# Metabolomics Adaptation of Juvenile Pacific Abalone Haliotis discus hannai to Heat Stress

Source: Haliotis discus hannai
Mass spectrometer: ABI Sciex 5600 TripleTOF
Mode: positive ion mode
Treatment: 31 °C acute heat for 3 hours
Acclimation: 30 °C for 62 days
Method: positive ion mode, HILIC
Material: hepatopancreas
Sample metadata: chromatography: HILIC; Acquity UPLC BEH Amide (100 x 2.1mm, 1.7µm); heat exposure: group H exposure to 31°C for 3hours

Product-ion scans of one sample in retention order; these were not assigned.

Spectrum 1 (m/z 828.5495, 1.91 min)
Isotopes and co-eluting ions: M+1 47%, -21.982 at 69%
184.073   48
522.373   12
533.252   2
704.278   3
705.266   2
769.477   2
828.541   100

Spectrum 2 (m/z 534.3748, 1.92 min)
236.151   19
504.362   14
522.369   100

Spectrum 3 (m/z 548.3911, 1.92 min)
144.101   20
154.058   7
189.112   7
200.128   13
233.080   7
236.142   89
239.136   7
247.143   7
298.170   7
302.144   7
326.175   7
344.219   13
401.217   7
446.193   7
447.200   7
458.100   7
475.227   13
520.226   13
530.371   100
531.226   13
534.262   26
534.376   13

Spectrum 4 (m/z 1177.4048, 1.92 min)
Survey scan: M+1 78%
589.204   100
854.557   9

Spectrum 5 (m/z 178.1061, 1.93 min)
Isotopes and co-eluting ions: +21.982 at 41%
42.041   9
43.022   17
44.054   4
55.057   9
56.055   4
57.042   4
60.049   100
61.051   17
68.049   9
69.042   13
70.034   9
71.037   9
73.033   9
82.071   9
83.056   13
100.081   13
101.062   9
102.063   9
103.063   13
105.076   9
131.063   9
133.051   9

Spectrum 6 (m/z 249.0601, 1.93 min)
59.052   9
79.056   4
83.063   4
92.026   4
96.062   4
97.067   4
110.035   6
119.042   4
124.090   4
135.067   6
137.046   100
143.029   4
161.105   4
204.112   4

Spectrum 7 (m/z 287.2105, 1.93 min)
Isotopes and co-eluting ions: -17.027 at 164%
43.018   13
59.065   13
67.053   13
107.079   13
109.104   26
113.042   13
137.047   52
154.044   26
158.036   26
160.074   39
166.046   26
172.075   52
173.081   26
174.088   39
185.085   100
186.096   39
191.086   26
198.096   52
202.059   26
213.119   39
242.059   26
270.174   65

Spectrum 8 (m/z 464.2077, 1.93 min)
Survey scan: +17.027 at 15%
72.085   15
73.051   15
90.059   15
111.047   7
120.086   7
149.064   15
154.055   7
201.131   15
223.072   15
231.112   22
248.138   15
258.124   15
262.106   15
270.183   15
311.103   22
343.007   29
379.146   15
386.172   85
404.190   100
422.193   29
446.285   15
464.202   29

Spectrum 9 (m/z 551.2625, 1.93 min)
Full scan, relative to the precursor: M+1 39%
236.151   7
482.376   6
500.390   22
523.256   1
551.256   100

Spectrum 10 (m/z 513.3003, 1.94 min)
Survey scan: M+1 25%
70.066   5
155.082   6
236.147   17
268.170   5
297.191   5
325.181   6
357.205   17
396.259   9
414.230   4
424.248   6
482.379   19
500.393   100
513.300   5

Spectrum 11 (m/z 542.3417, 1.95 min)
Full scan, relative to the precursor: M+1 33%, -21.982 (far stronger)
70.074   4
86.062   4
101.059   9
155.084   4
162.978   4
169.091   4
177.079   4
203.143   9
268.163   9
283.062   9
297.200   9
325.191   9
340.200   9
357.219   17
396.256   17
414.244   9
424.254   17
439.286   27
455.280   100
483.265   9
513.297   9
542.348   80

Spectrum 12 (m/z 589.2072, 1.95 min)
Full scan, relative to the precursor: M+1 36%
513.179   1
529.178   1
545.215   2
589.203   100
